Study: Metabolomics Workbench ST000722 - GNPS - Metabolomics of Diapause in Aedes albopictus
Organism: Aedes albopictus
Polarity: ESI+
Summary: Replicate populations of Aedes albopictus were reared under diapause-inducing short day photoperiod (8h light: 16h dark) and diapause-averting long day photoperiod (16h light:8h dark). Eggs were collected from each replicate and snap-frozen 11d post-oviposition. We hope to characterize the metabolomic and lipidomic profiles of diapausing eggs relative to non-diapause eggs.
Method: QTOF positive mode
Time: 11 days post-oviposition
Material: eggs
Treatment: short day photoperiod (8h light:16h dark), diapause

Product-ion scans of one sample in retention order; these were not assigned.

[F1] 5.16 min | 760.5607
184.073|3.3
575.503|100.0
702.507|18.5

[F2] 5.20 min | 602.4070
95.083|1.2
101.058|1.6
135.062|1.9
137.059|19.9
139.045|1.4
175.058|1.6
179.174|1.1
217.018|10.4
324.328|2.9
327.282|1.5
439.338|3.4
525.205|2.8
537.258|4.6
567.412|3.8
567.457|8.6
585.443|5.8
585.512|10.2
602.415|100.0

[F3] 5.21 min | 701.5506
59.063|1.0
184.072|18.0
185.077|2.6
186.079|0.7
240.232|1.6
406.381|0.8
538.446|0.8
538.466|1.0
666.492|1.2
666.541|1.2
683.511|1.4
683.547|2.3
683.571|0.6
684.456|1.3
684.498|0.7
684.528|1.2
699.265|0.6
701.553|100.0

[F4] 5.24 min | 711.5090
59.064|4.2
283.223|3.5
322.324|7.7
338.340|5.2
457.212|4.8
514.429|4.2
569.469|4.0
570.462|100.0
693.421|4.9
694.543|4.9

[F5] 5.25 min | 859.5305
283.014|3.3
313.271|3.8
575.497|11.9
576.503|4.2
581.401|3.9
581.493|2.8
599.505|76.2
711.421|3.1
712.401|4.8
712.430|4.2
712.463|2.7
728.509|3.4
798.468|3.3
799.437|2.8
799.468|12.3
800.548|4.3
801.579|6.1
859.523|100.0

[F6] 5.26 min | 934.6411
415.174|3.7
471.235|6.2
527.299|10.4
563.230|2.7
581.236|7.2
583.362|2.8
619.293|3.2
637.300|9.7
639.417|1.8
675.352|5.3
693.364|14.2
731.411|9.5
749.425|23.9
787.473|2.3
805.482|9.1
843.538|1.2
861.545|3.0
934.641|100.0

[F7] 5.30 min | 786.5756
184.073|13.9
413.267|4.1
414.271|4.0
507.437|5.4
508.439|8.7
601.514|13.0
728.523|100.0
786.587|54.7

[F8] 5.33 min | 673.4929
184.072|76.3
301.140|100.0
308.291|4.9
395.357|22.5
510.505|4.2
514.451|4.2
532.441|3.2
628.572|3.5
651.963|7.1
655.546|3.5
656.466|5.9

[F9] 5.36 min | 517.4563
59.063|21.3
123.115|0.9
251.036|2.0
307.115|13.1
363.171|26.3
419.236|12.3
461.294|7.2
468.441|6.8
475.290|8.2
475.319|3.6
499.344|1.9
499.496|1.9
500.334|12.6
500.387|0.9
517.456|100.0

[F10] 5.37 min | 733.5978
184.073|42.4
548.473|7.2
576.508|4.6
673.453|3.3
675.543|100.0

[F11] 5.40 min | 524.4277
189.166|4.0
281.211|21.4
283.227|100.0
311.259|4.2
337.273|5.7
489.395|45.9
507.403|7.7
507.468|4.6
524.430|48.7

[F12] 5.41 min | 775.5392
184.072|9.7
575.503|100.0
576.508|23.6
590.516|3.1
717.530|14.3
754.540|3.3
758.531|37.3
